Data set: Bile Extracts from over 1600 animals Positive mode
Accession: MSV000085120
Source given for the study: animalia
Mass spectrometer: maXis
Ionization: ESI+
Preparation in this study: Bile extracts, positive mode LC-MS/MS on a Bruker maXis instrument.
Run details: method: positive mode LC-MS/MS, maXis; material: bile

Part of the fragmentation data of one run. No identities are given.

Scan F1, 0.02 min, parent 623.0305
HIGH (> 50 %): [540.005 623.035]
MID (10–50 %): [331.952 393.968 413.975 415.971 455.986 475.992 477.987 541.007 558.016]
LOW (≤ 10 %): [289.942 351.956 457.986]

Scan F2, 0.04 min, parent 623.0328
HIGH (> 50 %): [540.005 623.029]
MID (10–50 %): [331.952 393.968 413.977 415.967 455.988 475.994 477.989 541.011 558.016]
LOW (≤ 10 %): [289.937 351.961 457.984]

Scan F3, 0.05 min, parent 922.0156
HIGH (> 50 %): [922.013]
LOW (≤ 10 %): [301.139 454.922 789.993 888.000]

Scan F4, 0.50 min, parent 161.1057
HIGH (> 50 %): [161.106]
MID (10–50 %): [103.040]
LOW (≤ 10 %): [102.087 104.021 116.069 117.059 132.071 133.067]

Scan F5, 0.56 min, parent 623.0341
HIGH (> 50 %): [540.004 623.033]
MID (10–50 %): [289.943 331.957 351.962 393.971 413.980 415.972 455.985 475.990 477.985 541.002 558.014]
LOW (≤ 10 %): [291.939]

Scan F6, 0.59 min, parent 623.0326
HIGH (> 50 %): [540.005 623.032]
MID (10–50 %): [331.951 393.975 413.978 415.969 455.990 475.991 477.991 558.014]
LOW (≤ 10 %): [125.987 290.932 351.959 541.010]

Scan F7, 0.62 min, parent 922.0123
HIGH (> 50 %): [922.016]
LOW (≤ 10 %): [252.116 348.016 388.011 421.093 789.992]

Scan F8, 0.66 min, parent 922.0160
HIGH (> 50 %): [922.015]
LOW (≤ 10 %): [314.038 326.069 335.027 350.103 472.003 508.065 642.443 754.941 789.882 790.006]

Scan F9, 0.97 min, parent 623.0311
HIGH (> 50 %): [540.005 623.032]
MID (10–50 %): [331.948 351.961 393.970 413.976 415.970 455.987 475.994 477.987 541.009 558.015]
LOW (≤ 10 %): [289.943 457.977]

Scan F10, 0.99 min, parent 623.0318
HIGH (> 50 %): [540.007 623.031]
MID (10–50 %): [331.953 393.969 413.975 415.968 455.988 475.994 477.990 541.008 558.013]
LOW (≤ 10 %): [289.943 351.956 353.953]

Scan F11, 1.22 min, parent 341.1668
HIGH (> 50 %): [162.091]
MID (10–50 %): [163.093 257.130]
LOW (≤ 10 %): [138.058 169.093 191.054 208.109 226.130 233.042 258.023 258.128 269.120 305.146 327.078]

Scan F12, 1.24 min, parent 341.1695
HIGH (> 50 %): [162.090]
MID (10–50 %): [163.092 257.116]
LOW (≤ 10 %): [134.056 137.053 151.081 176.072 216.072 236.084 242.032 246.031 258.027 287.144 305.152]

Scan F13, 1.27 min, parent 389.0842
HIGH (> 50 %): [149.023 216.070 242.050]
MID (10–50 %): [206.042 234.084 243.053 244.048 389.083]
LOW (≤ 10 %): [162.035 217.071 225.042 235.073 242.003 371.068]

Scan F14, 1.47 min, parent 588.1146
HIGH (> 50 %): [258.030]
MID (10–50 %): [240.023 405.059]
LOW (≤ 10 %): [222.005 259.033 269.117 276.027 281.049 406.071 423.078 424.075 557.998]

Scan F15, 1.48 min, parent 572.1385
HIGH (> 50 %): [389.084]
MID (10–50 %): [242.049 243.043 389.014 390.085 391.081]
LOW (≤ 10 %): [162.088 224.031 234.006 391.019 392.050 407.040 407.099 408.089]

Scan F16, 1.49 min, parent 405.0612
HIGH (> 50 %): [258.027]
MID (10–50 %): [222.003 240.016 248.047]
LOW (≤ 10 %): [176.002 198.137 221.088 229.995 230.038 248.006 259.028 260.009 276.039 385.113]

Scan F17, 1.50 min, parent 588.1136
HIGH (> 50 %): [258.027]
MID (10–50 %): [240.006 259.033 276.040 405.060 423.067]
LOW (≤ 10 %): [212.028 222.015 241.021 248.046 257.934 281.049 406.056 558.021]

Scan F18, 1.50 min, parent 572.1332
HIGH (> 50 %): [389.082]
MID (10–50 %): [242.048 390.082 391.073 407.090]
LOW (≤ 10 %): [216.056 234.079 243.044 258.027 265.066 363.105 372.076 388.987 392.055]

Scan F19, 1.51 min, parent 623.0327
HIGH (> 50 %): [540.006 623.031]
MID (10–50 %): [331.954 351.958 393.971 413.976 415.973 455.987 475.996 477.990 541.012 558.019]
LOW (≤ 10 %): [289.942 457.986]

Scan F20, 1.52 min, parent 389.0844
HIGH (> 50 %): [149.022 242.050]
MID (10–50 %): [206.043 216.072 224.042 234.085 243.054 244.043 389.087]
LOW (≤ 10 %): [198.065 208.020 217.072 258.020 265.054]

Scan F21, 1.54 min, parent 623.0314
HIGH (> 50 %): [540.004 623.033]
MID (10–50 %): [331.954 351.960 393.969 413.975 415.972 455.987 475.993 477.988 541.008 558.019]
LOW (≤ 10 %): [289.944 457.983]

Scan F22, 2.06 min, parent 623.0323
HIGH (> 50 %): [540.007 623.031]
MID (10–50 %): [331.952 351.961 393.970 413.976 415.975 455.986 475.995 477.990 558.017]
LOW (≤ 10 %): [289.943 457.982 541.010]

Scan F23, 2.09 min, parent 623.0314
HIGH (> 50 %): [540.007 623.031]
MID (10–50 %): [331.954 393.968 413.973 415.971 455.986 475.994 477.989 541.008 558.018]
LOW (≤ 10 %): [289.942 351.958 478.991]

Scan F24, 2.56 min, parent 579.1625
HIGH (> 50 %): [301.069]
MID (10–50 %): [215.141 302.074]
LOW (≤ 10 %): [146.071 165.102 215.025 281.158 297.187 303.028 303.066 304.078 305.109 317.173 369.227]

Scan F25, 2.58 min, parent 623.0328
HIGH (> 50 %): [540.005 623.031]
MID (10–50 %): [331.951 351.960 393.970 413.976 415.971 455.983 475.993 477.989 541.007 558.020]
LOW (≤ 10 %): [287.947 289.942]

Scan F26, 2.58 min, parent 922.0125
HIGH (> 50 %): [922.013]
MID (10–50 %): [301.071]
LOW (≤ 10 %): [254.110 301.135 302.075 303.078 320.090 397.154 436.201 439.185 520.133 545.996 790.009 832.331]

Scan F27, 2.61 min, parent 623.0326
HIGH (> 50 %): [540.007 623.035]
MID (10–50 %): [331.953 393.967 413.976 415.970 455.988 475.992 477.987 541.010 558.016]
LOW (≤ 10 %): [351.961 457.985 478.996]

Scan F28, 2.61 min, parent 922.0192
HIGH (> 50 %): [922.014]
MID (10–50 %): [301.070]
LOW (≤ 10 %): [226.029 301.027 302.062 303.046 358.040 393.106 407.196 408.100 413.117 454.102 565.953 643.991]

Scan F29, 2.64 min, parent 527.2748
HIGH (> 50 %): [527.277]
MID (10–50 %): [213.162 300.154]
LOW (≤ 10 %): [110.996 135.074 146.096 194.083 203.094 207.111 223.119 251.109 264.096 328.089 348.227]

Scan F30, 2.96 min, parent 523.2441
HIGH (> 50 %): [354.240]
MID (10–50 %): [352.227 355.246 398.227 523.248]
LOW (≤ 10 %): [246.147 258.147 336.231 353.236 356.253 380.218 398.155 399.234 507.246]

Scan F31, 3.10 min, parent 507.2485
HIGH (> 50 %): [338.245 507.253]
MID (10–50 %): [320.241 339.245 382.236 489.234]
LOW (≤ 10 %): [190.074 207.113 230.135 301.116 336.234 338.109 364.228 424.129]

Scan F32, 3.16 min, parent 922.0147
HIGH (> 50 %): [922.013]
MID (10–50 %): [510.255 511.260]
LOW (≤ 10 %): [150.089 180.101 267.126 316.143 413.204 487.106 511.222 520.186 586.226 677.956 789.958]

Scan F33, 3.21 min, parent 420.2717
HIGH (> 50 %): [420.270]
MID (10–50 %): [418.249]
LOW (≤ 10 %): [112.081 138.092 151.106 169.098 182.119 195.112 213.170 241.157 277.161 331.096 338.197 402.265]

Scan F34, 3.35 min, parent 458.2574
HIGH (> 50 %): [199.179 228.133]
MID (10–50 %): [175.118 181.089 194.082 197.128 200.130 200.182 211.106 227.176 341.204 437.253 438.258 454.281]

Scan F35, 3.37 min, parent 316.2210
HIGH (> 50 %): [157.131]
MID (10–50 %): [136.073 228.096 240.095 241.097 245.090 255.108 256.098 273.118 283.104]
LOW (≤ 10 %): [184.078 227.114 258.098 301.118]

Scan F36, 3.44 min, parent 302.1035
HIGH (> 50 %): [227.117 255.110 256.098]
MID (10–50 %): [134.057 199.119 200.102 210.089 211.086 212.097 214.085 226.075 228.099 240.092 241.093]

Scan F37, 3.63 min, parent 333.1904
HIGH (> 50 %): [131.047]
MID (10–50 %): [132.050 202.123 203.116 203.151 227.119 246.117 247.105 253.192 255.112 331.206 333.190]
LOW (≤ 10 %): [159.115 246.074]

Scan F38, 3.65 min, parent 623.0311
HIGH (> 50 %): [540.007 623.032]
MID (10–50 %): [331.953 393.970 413.978 415.974 455.989 475.994 477.989 541.007 558.018]
LOW (≤ 10 %): [289.945 351.957 457.983]

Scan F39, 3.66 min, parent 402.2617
HIGH (> 50 %): [402.261]
MID (10–50 %): [138.090]
LOW (≤ 10 %): [126.086 139.089 157.098 171.109 176.106 178.122 201.157 366.236 367.241 382.236 384.245 400.244]

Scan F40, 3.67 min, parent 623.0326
HIGH (> 50 %): [540.005 623.032]
MID (10–50 %): [331.953 351.961 393.969 413.973 415.971 455.987 475.991 477.989 541.009 558.018]
LOW (≤ 10 %): [353.956 457.982]

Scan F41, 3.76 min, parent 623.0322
HIGH (> 50 %): [540.006 623.032]
MID (10–50 %): [331.952 393.968 413.974 415.972 455.987 475.994 477.990 541.007 558.016]
LOW (≤ 10 %): [289.942 351.958 457.986]

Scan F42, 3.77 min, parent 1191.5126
HIGH (> 50 %): [462.266 480.275 498.288]
MID (10–50 %): [463.269 481.283 499.292 516.299 517.304 1031.592 1032.600 1033.598 1111.553]
LOW (≤ 10 %): [482.276 1112.561]

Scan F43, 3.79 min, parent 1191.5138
HIGH (> 50 %): [462.266 480.278 498.286]
MID (10–50 %): [463.271 481.280 499.289 516.296 1031.596 1032.606]
LOW (≤ 10 %): [337.248 482.286 500.280 578.234 1013.590]

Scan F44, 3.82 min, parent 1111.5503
HIGH (> 50 %): [462.265 480.277 496.272 498.285 514.281]
MID (10–50 %): [460.255 463.269 478.262 481.279 497.272 499.288 515.284 516.297 532.294]

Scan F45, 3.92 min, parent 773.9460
HIGH (> 50 %): [462.265]
MID (10–50 %): [337.250 463.269 480.276 481.280 498.287 516.297]
LOW (≤ 10 %): [319.242 338.254 464.267 482.278 499.291 500.285 517.303]

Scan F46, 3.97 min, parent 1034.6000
HIGH (> 50 %): [462.266]
MID (10–50 %): [337.251 463.269 480.276 481.280 498.287 499.290 516.297]
LOW (≤ 10 %): [338.254 464.268 482.278 517.301 1031.594 1032.597]

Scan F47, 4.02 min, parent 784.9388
HIGH (> 50 %): [462.265 538.279]
MID (10–50 %): [337.253 463.270 480.276 481.280 498.284 520.268 539.284]
LOW (≤ 10 %): [413.264 499.293 502.258 516.292 540.279]

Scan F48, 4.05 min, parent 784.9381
HIGH (> 50 %): [462.265 538.282]
MID (10–50 %): [337.253 463.270 480.275 481.283 498.286 520.271 539.282]
LOW (≤ 10 %): [413.268 464.269 502.256 516.298 540.281]

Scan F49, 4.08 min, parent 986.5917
HIGH (> 50 %): [462.265 480.277 498.287 516.297]
MID (10–50 %): [463.270 481.279 482.278 499.291 517.303]
LOW (≤ 10 %): [464.266 500.286 518.294 940.587 941.589]

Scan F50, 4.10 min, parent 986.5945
HIGH (> 50 %): [462.266 480.277 498.287 516.297]
MID (10–50 %): [463.270 481.279 482.279 499.292 517.301]
LOW (≤ 10 %): [337.252 353.244 464.265 500.291 518.303]

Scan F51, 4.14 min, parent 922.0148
HIGH (> 50 %): [922.015]
MID (10–50 %): [462.265 463.268 480.277]
LOW (≤ 10 %): [337.249 338.261 351.219 405.256 464.270 481.277 498.291 500.296 516.286 789.997]

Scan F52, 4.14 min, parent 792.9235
HIGH (> 50 %): [462.264]
MID (10–50 %): [337.249 463.265 480.278 481.280 498.290 500.207 538.274]
LOW (≤ 10 %): [338.250 464.267 499.287 516.301 520.266 539.285]

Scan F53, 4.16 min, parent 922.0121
HIGH (> 50 %): [922.011]
MID (10–50 %): [462.265 480.277]
LOW (≤ 10 %): [319.233 337.249 371.256 405.267 463.221 463.271 481.265 498.293 499.305 510.230 789.985]

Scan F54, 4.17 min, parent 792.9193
HIGH (> 50 %): [462.265]
MID (10–50 %): [337.251 463.269 464.270 480.277 481.281 498.288 500.214 538.276]
LOW (≤ 10 %): [481.256 516.298 520.269 554.243 560.260]

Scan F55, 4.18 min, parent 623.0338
HIGH (> 50 %): [540.007 623.032]
MID (10–50 %): [331.952 393.969 413.976 415.970 455.988 475.994 477.990 541.009 558.017]
LOW (≤ 10 %): [289.940 351.958 457.985]

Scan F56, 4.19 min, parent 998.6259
HIGH (> 50 %): [462.265]
MID (10–50 %): [337.248 463.267 480.274 481.282 498.286]
LOW (≤ 10 %): [338.254 464.269 482.282 499.287 500.282 516.302 517.299 538.279]

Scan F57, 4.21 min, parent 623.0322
HIGH (> 50 %): [540.005 623.032]
MID (10–50 %): [331.951 393.969 413.978 415.973 455.987 475.993 477.988 541.009 558.017]
LOW (≤ 10 %): [289.944 351.958 457.983]

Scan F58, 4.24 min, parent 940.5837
HIGH (> 50 %): [462.266]
MID (10–50 %): [337.252 463.268 480.279 481.278 498.284]
LOW (≤ 10 %): [126.021 338.251 387.251 405.265 464.266 482.278 499.289 516.290]

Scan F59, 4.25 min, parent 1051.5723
HIGH (> 50 %): [462.266 480.277 498.289 516.297 538.281]
MID (10–50 %): [463.269 481.282 499.292 517.301 520.267 539.285 1031.586 1032.601]
LOW (≤ 10 %): [533.326]

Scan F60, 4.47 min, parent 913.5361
HIGH (> 50 %): [353.244 371.256]
MID (10–50 %): [354.249 355.259 372.261 373.268 389.267]
LOW (≤ 10 %): [271.167 335.235 356.266 374.274 390.270 407.275 425.287]
